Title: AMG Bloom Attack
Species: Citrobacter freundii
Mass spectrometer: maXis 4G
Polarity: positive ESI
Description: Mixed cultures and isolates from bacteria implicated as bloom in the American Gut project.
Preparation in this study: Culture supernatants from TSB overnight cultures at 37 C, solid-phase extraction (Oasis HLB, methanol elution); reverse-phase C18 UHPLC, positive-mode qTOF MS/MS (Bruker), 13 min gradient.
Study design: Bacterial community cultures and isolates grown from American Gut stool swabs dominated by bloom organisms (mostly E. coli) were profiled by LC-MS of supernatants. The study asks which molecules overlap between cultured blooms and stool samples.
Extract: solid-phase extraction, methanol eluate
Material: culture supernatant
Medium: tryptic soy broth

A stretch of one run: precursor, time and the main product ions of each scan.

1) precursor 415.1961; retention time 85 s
- 84.0791 Th, 4
- 91.0521 Th, 9
- 110.0694 Th, 4
- 119.0488 Th, 5
- 129.1010 Th, 3
- 136.0750 Th, 100
- 137.0785 Th, 8
- 185.0938 Th, 6
- 209.1030 Th, 5
- 215.1369 Th, 5
- 227.1145 Th, 27
- 239.1034 Th, 14
- 244.1391 Th, 15
- 273.1462 Th, 5
- 296.1585 Th, 5
- 354.6780 Th, 4
- 379.2082 Th, 4
- 407.2039 Th, 11

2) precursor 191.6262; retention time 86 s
- 82.0510 Th, 3
- 83.0579 Th, 7
- 84.0921 Th, 3
- 86.0956 Th, 83
- 87.0981 Th, 4
- 110.0297 Th, 3
- 110.0701 Th, 100
- 111.0694 Th, 7
- 135.0865 Th, 9
- 138.0624 Th, 10
- 142.0783 Th, 4
- 147.0894 Th, 3
- 156.0751 Th, 5
- 166.0619 Th, 6
- 177.0504 Th, 4
- 178.0698 Th, 4
- 178.1323 Th, 7
- 179.1300 Th, 4

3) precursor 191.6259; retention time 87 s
- 83.0630 Th, 10
- 86.0951 Th, 56
- 93.0408 Th, 9
- 95.0568 Th, 9
- 110.0707 Th, 100
- 111.0731 Th, 8
- 120.0806 Th, 10
- 127.1146 Th, 6
- 132.1062 Th, 10
- 135.0903 Th, 28
- 138.0561 Th, 9
- 151.0458 Th, 6
- 162.0680 Th, 6
- 166.0596 Th, 10
- 168.0999 Th, 8
- 175.1276 Th, 7
- 177.0564 Th, 7
- 178.0567 Th, 6

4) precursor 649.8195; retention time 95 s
- 110.0715 Th, 8
- 217.1185 Th, 39
- 221.1030 Th, 14
- 235.1196 Th, 15
- 276.1104 Th, 7
- 285.1007 Th, 14
- 310.1414 Th, 8
- 314.1708 Th, 100
- 315.1736 Th, 17
- 349.1640 Th, 10
- 363.1763 Th, 12
- 388.1691 Th, 7
- 413.1603 Th, 16
- 493.2384 Th, 17
- 493.7381 Th, 9
- 541.7623 Th, 13
- 542.2629 Th, 10
- 649.8193 Th, 75

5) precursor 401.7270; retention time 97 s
- 84.0798 Th, 40
- 112.0860 Th, 8
- 129.1019 Th, 22
- 130.0489 Th, 14
- 136.0755 Th, 23
- 147.0755 Th, 29
- 181.1331 Th, 11
- 183.1485 Th, 7
- 200.1382 Th, 6
- 227.1035 Th, 16
- 233.1271 Th, 5
- 244.1288 Th, 100
- 245.1329 Th, 10
- 261.1229 Th, 8
- 281.1955 Th, 8
- 299.2078 Th, 24
- 396.2611 Th, 11
- 399.2722 Th, 11

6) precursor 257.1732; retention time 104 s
- 84.0792 Th, 100
- 86.0944 Th, 77
- 101.1052 Th, 34
- 110.0693 Th, 57
- 111.0742 Th, 22
- 118.0837 Th, 32
- 120.0768 Th, 18
- 129.1037 Th, 57
- 132.1020 Th, 26
- 141.1043 Th, 20
- 143.1166 Th, 30
- 155.0798 Th, 29
- 168.0743 Th, 18
- 181.1365 Th, 21
- 209.1045 Th, 21
- 215.1396 Th, 35
- 224.1764 Th, 21
- 238.1595 Th, 17

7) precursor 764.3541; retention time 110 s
- 129.0998 Th, 4
- 147.1112 Th, 6
- 167.0779 Th, 5
- 178.0465 Th, 4
- 181.0932 Th, 4
- 185.0901 Th, 8
- 196.0572 Th, 12
- 213.0842 Th, 6
- 217.1298 Th, 18
- 244.1625 Th, 26
- 259.0714 Th, 8
- 277.0821 Th, 13
- 278.0828 Th, 3
- 310.1369 Th, 4
- 391.2263 Th, 4
- 700.3541 Th, 6
- 701.3627 Th, 4
- 764.3530 Th, 100

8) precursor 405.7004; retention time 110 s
- 84.0772 Th, 5
- 86.0930 Th, 6
- 91.0509 Th, 7
- 119.0446 Th, 8
- 120.0771 Th, 10
- 129.0975 Th, 13
- 130.0445 Th, 4
- 136.0714 Th, 100
- 137.0750 Th, 8
- 147.0391 Th, 11
- 147.0714 Th, 14
- 181.0921 Th, 14
- 227.0954 Th, 4
- 244.1228 Th, 37
- 245.1248 Th, 5
- 292.1216 Th, 6
- 391.1874 Th, 7
- 405.6993 Th, 7

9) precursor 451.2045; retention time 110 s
- 86.0938 Th, 22
- 110.0673 Th, 51
- 116.0670 Th, 45
- 136.0706 Th, 39
- 230.1329 Th, 20
- 253.1131 Th, 12
- 264.1299 Th, 14
- 347.6780 Th, 27
- 361.6745 Th, 17
- 366.1941 Th, 39
- 378.1922 Th, 22
- 379.6758 Th, 100
- 380.1780 Th, 42
- 380.6776 Th, 15
- 393.6734 Th, 40
- 394.1715 Th, 19
- 396.2043 Th, 22
- 451.2030 Th, 18

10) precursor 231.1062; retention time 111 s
- 84.0777 Th, 10
- 86.0942 Th, 7
- 130.0612 Th, 24
- 130.0812 Th, 6
- 143.0697 Th, 22
- 146.0570 Th, 13
- 156.0746 Th, 10
- 157.0873 Th, 7
- 158.0917 Th, 100
- 159.0953 Th, 17
- 167.0700 Th, 10
- 168.0757 Th, 21
- 169.0815 Th, 13
- 181.0925 Th, 6
- 182.0971 Th, 15
- 188.0629 Th, 16
- 214.0782 Th, 32
- 231.1061 Th, 37

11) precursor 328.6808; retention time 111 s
- 84.0391 Th, 10
- 84.0762 Th, 35
- 86.0922 Th, 82
- 104.0473 Th, 100
- 110.0653 Th, 20
- 116.0655 Th, 15
- 129.0958 Th, 29
- 130.0622 Th, 17
- 147.1058 Th, 17
- 175.0837 Th, 48
- 183.1389 Th, 11
- 187.1363 Th, 13
- 197.1544 Th, 12
- 203.0766 Th, 41
- 211.1367 Th, 15
- 226.1436 Th, 11
- 244.1557 Th, 48
- 304.6801 Th, 14

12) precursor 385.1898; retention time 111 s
- 84.0399 Th, 31
- 102.0502 Th, 19
- 110.0660 Th, 51
- 147.1054 Th, 17
- 155.0860 Th, 23
- 167.0740 Th, 43
- 195.0683 Th, 32
- 196.0526 Th, 24
- 217.1195 Th, 27
- 244.1559 Th, 100
- 245.1577 Th, 18
- 259.0638 Th, 20
- 266.1137 Th, 23
- 315.1392 Th, 29
- 341.6687 Th, 21
- 342.1695 Th, 20
- 363.1634 Th, 45
- 363.6641 Th, 17

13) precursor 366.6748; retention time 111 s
- 84.0763 Th, 17
- 86.0919 Th, 27
- 102.0502 Th, 20
- 104.0462 Th, 13
- 110.0664 Th, 13
- 120.0598 Th, 100
- 129.0976 Th, 18
- 136.0696 Th, 20
- 183.1172 Th, 14
- 183.1409 Th, 15
- 188.0860 Th, 59
- 200.1418 Th, 17
- 202.0841 Th, 38
- 213.0798 Th, 18
- 227.1035 Th, 16
- 272.1245 Th, 82
- 293.1496 Th, 12
- 315.1669 Th, 76

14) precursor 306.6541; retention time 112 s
- 84.0763 Th, 20
- 86.0915 Th, 41
- 110.0662 Th, 83
- 120.0749 Th, 30
- 121.0710 Th, 21
- 129.0966 Th, 14
- 136.0670 Th, 13
- 147.1064 Th, 12
- 148.0806 Th, 12
- 156.0703 Th, 66
- 174.0966 Th, 15
- 176.1107 Th, 12
- 183.1428 Th, 13
- 229.1459 Th, 13
- 284.1439 Th, 100
- 285.1451 Th, 16
- 293.1616 Th, 14
- 298.1386 Th, 49

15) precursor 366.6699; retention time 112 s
- 84.0752 Th, 15
- 86.0910 Th, 46
- 104.0467 Th, 18
- 110.0634 Th, 17
- 120.0588 Th, 64
- 129.0937 Th, 21
- 136.0673 Th, 17
- 183.1135 Th, 23
- 185.1180 Th, 44
- 188.0846 Th, 49
- 200.1408 Th, 19
- 202.0819 Th, 25
- 227.0991 Th, 19
- 255.0971 Th, 26
- 272.1204 Th, 100
- 293.1497 Th, 17
- 315.1616 Th, 83
- 316.1651 Th, 17

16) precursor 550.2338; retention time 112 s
- 86.0908 Th, 30
- 110.0644 Th, 61
- 130.0422 Th, 10
- 137.0628 Th, 13
- 147.0672 Th, 20
- 173.1189 Th, 34
- 183.0668 Th, 15
- 201.1118 Th, 30
- 227.1015 Th, 27
- 234.0959 Th, 49
- 314.1902 Th, 14
- 347.1746 Th, 21
- 405.6890 Th, 13
- 461.1880 Th, 11
- 532.2228 Th, 48
- 533.2253 Th, 12
- 547.2784 Th, 11
- 550.2322 Th, 100

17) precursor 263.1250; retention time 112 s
- 84.0746 Th, 12
- 86.0909 Th, 22
- 103.0471 Th, 4
- 110.0643 Th, 11
- 116.0626 Th, 12
- 120.0738 Th, 32
- 129.0927 Th, 12
- 136.0658 Th, 12
- 147.1060 Th, 6
- 166.0759 Th, 8
- 169.0539 Th, 8
- 178.1125 Th, 13
- 201.1135 Th, 5
- 221.1534 Th, 29
- 233.1310 Th, 5
- 244.1549 Th, 7
- 251.1409 Th, 5
- 263.1253 Th, 100

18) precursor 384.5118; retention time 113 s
- 84.0380 Th, 43
- 86.0895 Th, 29
- 101.0634 Th, 34
- 110.0631 Th, 100
- 155.0825 Th, 53
- 167.0693 Th, 22
- 207.1110 Th, 15
- 217.1042 Th, 35
- 235.1030 Th, 17
- 244.1492 Th, 46
- 249.0810 Th, 14
- 259.1176 Th, 15
- 266.1064 Th, 36
- 270.7991 Th, 17
- 296.1396 Th, 22
- 315.1299 Th, 50
- 363.1532 Th, 77
- 363.6567 Th, 30

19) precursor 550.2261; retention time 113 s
- 86.0897 Th, 13
- 110.0632 Th, 52
- 137.0611 Th, 21
- 147.0656 Th, 11
- 165.0546 Th, 15
- 173.1170 Th, 15
- 193.0477 Th, 13
- 201.1104 Th, 14
- 227.0990 Th, 18
- 234.0928 Th, 27
- 314.1867 Th, 8
- 347.1701 Th, 8
- 401.2117 Th, 4
- 443.1755 Th, 8
- 532.2166 Th, 100
- 533.2182 Th, 27
- 547.2714 Th, 4
- 550.2258 Th, 46

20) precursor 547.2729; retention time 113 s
- 86.0897 Th, 23
- 110.0631 Th, 76
- 130.0400 Th, 6
- 137.0612 Th, 25
- 147.0663 Th, 13
- 165.0544 Th, 22
- 173.1167 Th, 25
- 193.0475 Th, 17
- 201.1102 Th, 18
- 227.0988 Th, 21
- 234.0929 Th, 33
- 314.1873 Th, 11
- 347.1698 Th, 11
- 401.2135 Th, 7
- 443.1742 Th, 8
- 532.2167 Th, 100
- 533.2194 Th, 21
- 547.2729 Th, 6

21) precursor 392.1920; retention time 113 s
- 86.0898 Th, 15
- 110.0627 Th, 4
- 120.0719 Th, 2
- 136.0657 Th, 4
- 165.0420 Th, 2
- 182.0687 Th, 3
- 183.1367 Th, 100
- 184.1394 Th, 9
- 211.1299 Th, 59
- 212.1338 Th, 7
- 279.1258 Th, 3
- 295.1467 Th, 16
- 296.1467 Th, 2
- 392.1913 Th, 32

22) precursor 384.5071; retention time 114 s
- 84.0362 Th, 25
- 86.0885 Th, 59
- 101.0620 Th, 27
- 110.0614 Th, 100
- 155.0797 Th, 35
- 173.1133 Th, 15
- 183.1332 Th, 21
- 217.1015 Th, 53
- 235.0989 Th, 14
- 237.1060 Th, 18
- 244.1414 Th, 14
- 259.1162 Th, 20
- 266.1034 Th, 37
- 270.7939 Th, 14
- 296.1383 Th, 27
- 314.1464 Th, 18
- 315.1284 Th, 48
- 363.1479 Th, 82

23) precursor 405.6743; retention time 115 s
- 84.0359 Th, 4
- 84.0723 Th, 5
- 91.0449 Th, 8
- 119.0376 Th, 8
- 120.0690 Th, 9
- 129.0894 Th, 12
- 130.0374 Th, 6
- 136.0625 Th, 100
- 137.0658 Th, 8
- 147.0299 Th, 12
- 147.0618 Th, 11
- 180.0604 Th, 8
- 181.0798 Th, 14
- 244.1070 Th, 45
- 245.1095 Th, 5
- 292.1030 Th, 6
- 391.1610 Th, 8
- 405.6728 Th, 9

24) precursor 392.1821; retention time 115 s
- 84.0715 Th, 6
- 86.0872 Th, 31
- 110.0610 Th, 16
- 116.0582 Th, 7
- 120.0679 Th, 3
- 136.0627 Th, 15
- 165.0864 Th, 4
- 183.1317 Th, 100
- 184.1350 Th, 9
- 211.1242 Th, 69
- 212.1289 Th, 8
- 233.1454 Th, 4
- 249.1363 Th, 8
- 277.1411 Th, 4
- 279.1203 Th, 6
- 295.1385 Th, 21
- 305.1264 Th, 3
- 392.1822 Th, 34

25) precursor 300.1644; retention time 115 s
- 84.0722 Th, 16
- 86.0875 Th, 100
- 87.0910 Th, 5
- 98.0859 Th, 7
- 116.0590 Th, 3
- 127.1108 Th, 14
- 129.0878 Th, 4
- 130.0737 Th, 7
- 141.0872 Th, 9
- 149.0931 Th, 3
- 155.1030 Th, 6
- 156.0568 Th, 3
- 169.0601 Th, 17
- 183.0951 Th, 29
- 184.0956 Th, 5
- 187.0909 Th, 23
- 188.0911 Th, 5
- 300.1647 Th, 9

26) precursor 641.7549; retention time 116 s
- 110.0586 Th, 20
- 166.0439 Th, 14
- 217.0942 Th, 44
- 235.0936 Th, 21
- 241.0867 Th, 8
- 252.0536 Th, 9
- 266.0957 Th, 10
- 269.0793 Th, 44
- 314.1380 Th, 100
- 315.1418 Th, 19
- 363.1399 Th, 15
- 397.1245 Th, 22
- 417.1329 Th, 14
- 485.1899 Th, 17
- 485.6895 Th, 8
- 533.7128 Th, 13
- 534.2088 Th, 8
- 641.7540 Th, 69

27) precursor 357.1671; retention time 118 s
- 84.0323 Th, 65
- 84.0688 Th, 43
- 86.0842 Th, 100
- 102.0408 Th, 27
- 115.0712 Th, 27
- 129.0847 Th, 93
- 130.0319 Th, 28
- 148.0403 Th, 80
- 183.1250 Th, 14
- 198.0984 Th, 17
- 210.1328 Th, 12
- 213.1200 Th, 20
- 226.0889 Th, 79
- 227.1149 Th, 16
- 228.1395 Th, 17
- 261.1105 Th, 18
- 339.1590 Th, 33
- 342.2058 Th, 14

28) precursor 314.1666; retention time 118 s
- 84.0685 Th, 3
- 86.0844 Th, 17
- 98.0824 Th, 12
- 112.0968 Th, 31
- 118.0699 Th, 2
- 129.0850 Th, 2
- 139.1039 Th, 2
- 141.1197 Th, 6
- 155.0968 Th, 35
- 156.1014 Th, 3
- 169.1109 Th, 24
- 197.1024 Th, 36
- 198.1055 Th, 5
- 201.0969 Th, 100
- 202.0997 Th, 11
- 314.1660 Th, 24

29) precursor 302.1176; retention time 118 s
- 84.0312 Th, 77
- 84.0676 Th, 14
- 86.0837 Th, 12
- 98.0443 Th, 12
- 101.0550 Th, 10
- 130.0308 Th, 79
- 136.0556 Th, 90
- 137.0554 Th, 10
- 147.0549 Th, 33
- 169.1092 Th, 40
- 197.1000 Th, 100
- 198.1036 Th, 13
- 215.0977 Th, 27
- 227.0704 Th, 43
- 233.0949 Th, 33
- 244.0944 Th, 91
- 245.0962 Th, 11
- 261.0857 Th, 40

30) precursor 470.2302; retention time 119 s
- 86.0827 Th, 25
- 127.0673 Th, 10
- 130.0308 Th, 15
- 147.0548 Th, 30
- 155.0587 Th, 16
- 169.1085 Th, 23
- 183.1230 Th, 33
- 211.1137 Th, 28
- 244.0942 Th, 11
- 260.1230 Th, 15
- 268.1272 Th, 11
- 302.1274 Th, 33
- 324.1811 Th, 14
- 339.1909 Th, 19
- 357.1627 Th, 39
- 359.1407 Th, 15
- 367.1832 Th, 16
- 470.2306 Th, 100
